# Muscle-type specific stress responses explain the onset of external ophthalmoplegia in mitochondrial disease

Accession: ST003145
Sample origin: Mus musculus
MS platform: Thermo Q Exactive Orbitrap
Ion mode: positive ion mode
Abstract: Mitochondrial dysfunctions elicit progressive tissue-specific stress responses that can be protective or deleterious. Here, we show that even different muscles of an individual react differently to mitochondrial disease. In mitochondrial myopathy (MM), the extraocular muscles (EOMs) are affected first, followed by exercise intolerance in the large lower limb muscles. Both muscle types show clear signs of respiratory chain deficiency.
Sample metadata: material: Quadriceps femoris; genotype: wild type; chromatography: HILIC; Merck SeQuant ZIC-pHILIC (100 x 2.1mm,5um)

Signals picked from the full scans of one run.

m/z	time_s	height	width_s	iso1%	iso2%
797.284	567	2.4e6	7	40	-
645.097	567	1.6e6	9	40	-
734.158	567	1.1e6	8	-	-
697.073	567	9.1e5	14	-	-
241.428	567	7.9e5	14	-	-
61.905	567	3.6e5	8	-	-
60.281	568	2.2e6	17	-	-
759.329	568	1.7e6	7	-	-
576.141	568	1.6e6	9	-	-
696.202	568	1.4e6	7	-	-
715.180	568	1.2e6	9	-	-
595.621	568	1.1e6	10	-	-
721.373	568	9.7e5	7	-	-
735.158	568	9.4e5	8	-	-
57.689	568	7.9e5	6	-	-
240.830	568	6.5e5	15	-	-
60.532	568	3.4e5	12	-	-
82.053	569	2.8e6	5	-	-
124.087	569	2.6e6	12	-	-
109.076	569	2.5e6	14	-	-
194.092	569	1.5e6	19	-	-
126.103	569	1.4e6	17	-	-
138.600	569	1.2e6	13	-	-
180.113	569	1.2e6	15	-	-
240.733	569	1.1e6	14	-	-
258.110	569	1.1e6	13	-	-
286.116	569	8.7e5	13	-	-
97.076	569	6.2e5	10	-	-
280.082	570	1.2e6	14	-	-
418.001	570	1.0e6	17	-	-
282.087	570	9.6e5	16	-	-
150.066	570	5.0e5	19	-	-
279.079	571	1.6e6	10	-	-
320.043	571	1.0e6	15	-	-
241.157	571	1.0e6	7	-	-
241.171	571	7.3e5	9	-	-
241.085	571	7.2e5	14	-	-
310.113	572	6.8e5	7	-	-
274.092	572	6.4e5	5	-	-
475.085	572	6.3e5	5	-	-
314.148	572	6.1e5	8	-	-
241.178	572	3.8e5	6	-	-
513.041	574	8.9e5	5	-	-
716.865	574	4.6e5	8	-	-
90.055	575	2.9e6	13	-	-
138.919	575	2.4e6	20	-	-
234.963	575	2.0e6	8	-	-
285.156	575	1.9e6	8	-	-
474.055	575	1.8e6	8	-	-
589.297	575	6.8e5	8	-	-
574.011	575	5.2e5	8	-	-
372.875	575	4.0e5	8	-	-
453.220	575	2.9e5	7	-	-
205.118	576	1.1e6	9	-	-
272.919	576	9.6e5	9	-	-
395.890	577	1.0e6	9	-	-
176.867	577	7.4e5	5	-	-
295.934	577	7.0e5	8	-	-
197.975	577	5.2e5	9	-	-
230.079	577	3.1e5	5	-	-
452.947	577	3.0e5	5	-	-
98.926	577	2.7e5	13	-	-
333.889	578	2.3e6	10	-	-
278.830	578	2.1e6	16	-	-
433.845	578	1.3e6	9	-	-
352.991	578	7.7e5	6	-	-
335.887	578	6.1e5	13	-	-
232.040	578	3.6e5	15	-	-
380.784	578	3.5e5	8	-	-
695.757	578	3.3e5	6	-	-
187.108	578	3.2e5	6	-	-
397.888	578	3.1e5	7	-	-
176.812	578	2.5e5	9	-	-
234.840	579	2.8e6	16	-	-
414.743	579	1.8e6	13	-	-
438.788	579	1.7e6	13	-	-
401.214	579	1.5e6	12	21	-
538.745	579	1.1e6	12	-	-
332.147	579	1.1e6	9	-	-
372.752	579	8.6e5	10	-	-
171.149	579	7.2e5	22	-	-
256.131	579	6.6e5	9	-	-
221.042	579	5.4e5	9	-	-
595.802	579	5.3e5	9	-	-
533.801	579	4.9e5	9	-	-
190.107	579	4.9e5	20	-	-
189.087	579	3.3e5	8	-	-
678.653	579	3.2e5	8	-	-
535.800	579	2.7e5	7	-	-
298.813	579	2.3e5	7	-	-
389.855	579	2.2e5	8	-	-
740.654	579	2.1e5	9	-	-
84.044	579	2.0e5	6	-	-
151.096	579	1.9e5	10	-	-
454.697	579	1.6e5	7	-	-
191.103	580	1.0e6	9	-	-
160.901	580	7.4e5	12	-	-
576.700	580	6.4e5	12	-	-
261.048	580	6.2e5	8	-	-
495.846	580	5.6e5	8	-	-
